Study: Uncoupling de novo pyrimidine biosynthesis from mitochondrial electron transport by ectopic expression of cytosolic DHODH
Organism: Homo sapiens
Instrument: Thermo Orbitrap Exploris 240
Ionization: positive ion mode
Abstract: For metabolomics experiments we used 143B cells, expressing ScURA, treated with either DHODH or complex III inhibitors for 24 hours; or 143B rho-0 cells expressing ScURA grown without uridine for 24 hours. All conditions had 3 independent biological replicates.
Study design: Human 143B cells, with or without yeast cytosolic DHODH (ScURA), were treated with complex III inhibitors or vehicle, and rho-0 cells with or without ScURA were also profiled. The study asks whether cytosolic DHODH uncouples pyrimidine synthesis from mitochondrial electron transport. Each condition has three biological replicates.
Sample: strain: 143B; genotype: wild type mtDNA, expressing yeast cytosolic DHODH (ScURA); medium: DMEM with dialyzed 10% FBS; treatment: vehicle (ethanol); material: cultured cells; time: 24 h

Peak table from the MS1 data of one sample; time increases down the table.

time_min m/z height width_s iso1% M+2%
10.66 212.102 9.6e4 33 - -
10.66 739.699 8.6e4 13 - -
10.66 739.950 7.7e4 4 - -
10.68 699.962 1.3e5 14 - -
10.68 545.968 1.0e5 15 - -
10.68 739.637 9.5e4 10 - -
10.68 739.824 6.7e4 17 - -
10.69 240.144 1.2e5 11 - -
10.69 621.319 7.8e4 14 - -
10.69 788.878 7.5e4 19 - -
10.71 133.097 6.1e5 15 - -
10.71 116.071 2.8e5 18 - -
10.71 115.087 1.0e5 19 - -
10.71 621.445 6.5e4 9 - -
10.72 161.128 6.1e5 11 8 -
10.72 144.102 7.1e4 14 - -
10.74 432.280 6.4e4 21 - -
10.79 262.907 1.6e5 23 - -
10.82 240.144 1.2e5 9 - -
10.83 186.912 6.9e4 23 - -
10.88 157.988 1.1e5 257 - -
10.93 146.165 1.9e5 25 - -
10.93 779.975 7.0e4 10 - -
10.94 739.574 9.5e4 5 - -
10.98 72.081 1.9e5 156 - -
10.98 779.793 1.1e5 8 - -
10.99 362.876 6.5e4 23 - -
10.99 788.744 6.4e4 9 - -
11.01 128.954 1.5e5 30 - -
11.01 139.018 1.1e5 176 - -
11.02 340.894 1.5e5 26 - -
11.05 156.981 8.1e4 154 - -
11.07 216.632 1.5e5 13 19 -
11.09 240.144 1.3e5 6 - -
11.09 487.214 6.5e4 13 - -
11.12 246.181 9.8e5 13 12 -
11.13 123.040 1.1e5 254 - -
11.13 318.912 1.0e5 29 - -
11.13 739.825 7.1e4 15 - -
11.15 139.078 1.0e5 12 - -
